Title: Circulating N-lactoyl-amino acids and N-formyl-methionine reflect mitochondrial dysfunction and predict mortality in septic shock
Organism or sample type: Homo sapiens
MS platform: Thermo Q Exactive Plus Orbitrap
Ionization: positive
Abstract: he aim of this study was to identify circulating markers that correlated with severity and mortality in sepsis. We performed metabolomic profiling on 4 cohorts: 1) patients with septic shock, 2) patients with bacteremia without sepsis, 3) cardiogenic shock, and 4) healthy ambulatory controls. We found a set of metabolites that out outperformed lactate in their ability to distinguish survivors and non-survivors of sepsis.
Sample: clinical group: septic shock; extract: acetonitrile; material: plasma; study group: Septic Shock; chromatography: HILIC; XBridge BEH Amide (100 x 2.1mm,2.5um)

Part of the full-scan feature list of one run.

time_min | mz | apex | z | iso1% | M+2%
3.75 | 204.123 | 6.1e4 | - | - | -
3.75 | 268.102 | 6.0e4 | - | - | -
3.75 | 146.980 | 5.1e4 | - | - | -
3.75 | 323.171 | 4.9e4 | - | - | -
3.75 | 109.101 | 4.9e4 | - | - | -
3.77 | 301.118 | 1.0e6 | 1 | 20 | -
3.77 | 271.092 | 5.3e5 | 1 | 13 | -
3.77 | 337.252 | 1.4e5 | - | - | -
3.77 | 287.200 | 1.4e5 | - | - | -
3.77 | 175.071 | 1.3e5 | - | - | -
3.77 | 269.190 | 1.3e5 | - | - | -
3.77 | 303.134 | 1.2e5 | - | - | -
3.77 | 182.081 | 9.6e4 | - | - | -
3.77 | 278.033 | 9.6e4 | - | - | -
3.77 | 123.055 | 6.9e4 | - | - | -
3.77 | 230.102 | 6.0e4 | - | - | -
3.77 | 101.035 | 5.0e4 | - | - | -
3.77 | 102.066 | 4.4e4 | - | - | -
3.79 | 196.060 | 9.5e5 | - | - | -
3.79 | 364.196 | 7.6e5 | 1 | 17 | -
3.79 | 254.220 | 3.6e5 | - | - | -
3.79 | 150.112 | 3.3e5 | - | - | -
3.79 | 511.374 | 2.9e5 | 1 | 30 | -
3.79 | 153.127 | 2.8e5 | - | - | -
3.79 | 85.028 | 2.7e5 | - | - | -
3.79 | 347.170 | 2.6e5 | - | - | -
3.79 | 135.117 | 2.3e5 | - | - | -
3.79 | 393.223 | 2.3e5 | 1 | 21 | -
3.79 | 311.149 | 2.1e5 | - | - | -
3.79 | 454.316 | 2.1e5 | - | - | -
3.79 | 107.086 | 1.8e5 | - | - | -
3.79 | 256.224 | 1.4e5 | - | - | -
3.79 | 329.159 | 1.0e5 | - | - | -
3.79 | 95.086 | 9.8e4 | - | - | -
3.79 | 251.128 | 9.3e4 | - | - | -
3.79 | 237.148 | 9.2e4 | - | - | -
3.79 | 229.155 | 9.2e4 | - | - | -
3.79 | 219.138 | 8.1e4 | - | - | -
3.79 | 286.127 | 8.0e4 | - | - | -
3.79 | 119.086 | 7.2e4 | - | - | -
